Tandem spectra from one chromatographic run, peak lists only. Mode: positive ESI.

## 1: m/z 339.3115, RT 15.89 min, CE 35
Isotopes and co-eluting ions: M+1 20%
strong (>30%): 281.233
medium (5-30%): 280.335
weak (<5%): 211.268

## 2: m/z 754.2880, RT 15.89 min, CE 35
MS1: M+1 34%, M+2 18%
strong (>30%): 479.087
medium (5-30%): 294.079 276.165

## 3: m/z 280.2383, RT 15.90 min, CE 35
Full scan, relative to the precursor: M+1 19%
strong (>30%): 182.144 84.077
medium (5-30%): 263.286 262.249 210.222 165.174

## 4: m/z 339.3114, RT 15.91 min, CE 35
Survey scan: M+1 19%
strong (>30%): 280.275
medium (5-30%): 281.237 210.210

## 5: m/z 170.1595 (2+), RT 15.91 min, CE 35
strong (>30%): 238.232
medium (5-30%): 252.226 239.332 59.062 58.052
weak (<5%): 280.290

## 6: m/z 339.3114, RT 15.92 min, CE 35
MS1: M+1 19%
strong (>30%): 281.280
medium (5-30%): 280.429
weak (<5%): 211.306

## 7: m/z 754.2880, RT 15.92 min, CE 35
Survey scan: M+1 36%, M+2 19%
strong (>30%): 479.055
medium (5-30%): 294.117 276.071

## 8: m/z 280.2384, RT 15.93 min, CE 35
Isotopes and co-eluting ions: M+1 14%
strong (>30%): 182.151 84.071
medium (5-30%): 263.273 262.250 210.230 165.175
weak (<5%): 209.202 170.211 166.158

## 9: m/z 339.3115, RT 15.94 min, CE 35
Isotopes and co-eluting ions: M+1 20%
strong (>30%): 280.284
medium (5-30%): 281.317 210.225

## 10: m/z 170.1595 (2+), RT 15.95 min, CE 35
strong (>30%): 238.214
medium (5-30%): 280.322 252.317 239.206 59.045 58.044
weak (<5%): 60.134

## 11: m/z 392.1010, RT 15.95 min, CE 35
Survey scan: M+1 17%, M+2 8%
strong (>30%): 306.144 144.069
medium (5-30%): 374.121 348.088
weak (<5%): 126.095

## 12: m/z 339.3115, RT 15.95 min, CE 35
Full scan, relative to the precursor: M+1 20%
strong (>30%): 281.340
medium (5-30%): 211.246 210.229

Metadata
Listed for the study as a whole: Physcomitrium patens, blank sample
Instrument: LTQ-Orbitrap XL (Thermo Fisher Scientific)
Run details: treatment: 18O treatment; tissue: gametophore; organism: Physcomitrium patens; strain: Gransden
Data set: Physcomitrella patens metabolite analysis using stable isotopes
